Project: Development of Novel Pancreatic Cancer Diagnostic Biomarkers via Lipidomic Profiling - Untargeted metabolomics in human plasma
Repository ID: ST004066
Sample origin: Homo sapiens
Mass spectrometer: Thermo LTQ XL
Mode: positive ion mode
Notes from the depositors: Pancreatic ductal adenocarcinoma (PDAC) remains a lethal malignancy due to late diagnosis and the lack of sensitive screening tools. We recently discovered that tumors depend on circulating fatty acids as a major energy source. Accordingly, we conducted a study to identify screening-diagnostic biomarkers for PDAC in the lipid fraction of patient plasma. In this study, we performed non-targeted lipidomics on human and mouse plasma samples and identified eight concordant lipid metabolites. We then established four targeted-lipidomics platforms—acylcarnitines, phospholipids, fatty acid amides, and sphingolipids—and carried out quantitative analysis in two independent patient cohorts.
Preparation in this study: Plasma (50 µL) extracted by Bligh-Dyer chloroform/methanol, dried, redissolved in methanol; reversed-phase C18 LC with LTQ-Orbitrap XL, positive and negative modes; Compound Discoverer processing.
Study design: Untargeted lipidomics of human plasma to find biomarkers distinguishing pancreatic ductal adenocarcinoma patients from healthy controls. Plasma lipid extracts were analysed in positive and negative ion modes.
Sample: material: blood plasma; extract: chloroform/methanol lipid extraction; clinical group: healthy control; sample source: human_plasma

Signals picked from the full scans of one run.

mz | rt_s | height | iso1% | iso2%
293.097 | 667 | 4.8e5 | - | -
122.125 | 677 | 4.3e5 | - | -
293.097 | 681 | 4.1e5 | - | -
287.313 | 689 | 2.4e6 | - | -
413.265 | 695 | 4.1e5 | - | -
122.125 | 709 | 4.5e5 | - | -
413.265 | 736 | 4.3e5 | - | -
260.192 | 747 | 3.1e5 | - | -
135.101 | 755 | 3.4e5 | - | -
367.335 | 760 | 7.2e5 | - | -
260.193 | 779 | 3.3e5 | - | -
304.247 | 785 | 3.6e5 | - | -
185.092 | 789 | 3.8e5 | - | -
534.528 | 795 | 9.5e5 | - | -
533.524 | 798 | 2.9e6 | - | -
122.125 | 801 | 3.9e5 | - | -
185.092 | 805 | 3.8e5 | - | -
304.248 | 805 | 3.6e5 | - | -
260.193 | 812 | 3.2e5 | - | -
185.092 | 818 | 3.7e5 | - | -
135.101 | 820 | 3.4e5 | - | -
391.283 | 823 | 9.0e5 | - | -
199.169 | 827 | 4.5e5 | - | -
325.309 | 827 | 3.4e5 | - | -
135.101 | 832 | 3.3e5 | - | -
280.161 | 834 | 1.7e6 | - | -
438.502 | 834 | 7.3e5 | - | -
304.247 | 836 | 3.9e5 | - | -
185.092 | 838 | 3.8e5 | - | -
304.247 | 858 | 4.1e5 | - | -
325.309 | 858 | 3.8e5 | - | -
413.265 | 861 | 5.4e5 | - | -
287.221 | 864 | 4.2e5 | - | -
135.101 | 873 | 3.4e5 | - | -
279.158 | 877 | 1.1e7 | - | -
259.189 | 877 | 2.6e6 | 14 | -
205.085 | 877 | 2.0e6 | - | -
209.051 | 877 | 8.6e5 | - | -
149.023 | 882 | 1.7e6 | - | -
325.309 | 885 | 3.4e5 | - | -
325.309 | 896 | 3.2e5 | - | -
260.193 | 903 | 3.3e5 | - | -
135.101 | 908 | 2.9e5 | - | -
304.247 | 915 | 3.2e5 | - | -
260.193 | 916 | 3.1e5 | - | -
260.192 | 925 | 2.9e5 | - | -
304.248 | 925 | 2.6e5 | - | -
369.350 | 927 | 6.0e5 | - | -
413.265 | 946 | 3.1e5 | - | -
561.556 | 951 | 5.1e5 | - | -
185.092 | 965 | 4.4e5 | - | -
304.247 | 980 | 3.5e5 | - | -
413.265 | 985 | 5.0e5 | - | -
309.203 | 1001 | 7.8e5 | - | -
466.533 | 1017 | 1.7e6 | 32 | -
199.168 | 1018 | 3.7e5 | - | -
301.140 | 1033 | 1.0e7 | 17 | -
281.171 | 1033 | 1.9e6 | - | -
195.035 | 1038 | 6.6e5 | - | -
104.115 | 1048 | 7.5e5 | - | -
226.951 | 1051 | 2.4e6 | - | -
158.963 | 1051 | 2.1e6 | - | -
90.976 | 1051 | 2.1e6 | - | -
157.083 | 1052 | 8.6e5 | - | -
83.046 | 1054 | 3.7e6 | - | -
189.096 | 1059 | 3.4e7 | 10 | 14
205.074 | 1059 | 3.0e7 | 7 | -
145.017 | 1059 | 2.3e7 | - | -
129.039 | 1059 | 7.5e6 | - | -
161.065 | 1059 | 6.7e6 | - | -
191.022 | 1059 | 5.3e6 | - | -
177.043 | 1059 | 2.7e6 | - | -
303.077 | 1059 | 2.0e6 | - | -
274.974 | 1059 | 1.9e6 | - | -
147.050 | 1059 | 1.4e6 | - | -
316.308 | 1087 | 1.8e6 | 38 | -
121.122 | 1094 | 4.1e7 | - | -
121.122 | 1105 | 4.1e7 | - | -
121.122 | 1118 | 4.5e7 | - | -
191.022 | 1121 | 5.1e5 | - | -
121.122 | 1146 | 3.9e7 | - | -
121.122 | 1153 | 4.3e7 | - | -
121.122 | 1163 | 4.3e7 | - | -
302.143 | 1175 | 6.0e5 | - | -
302.143 | 1183 | 5.5e5 | - | -
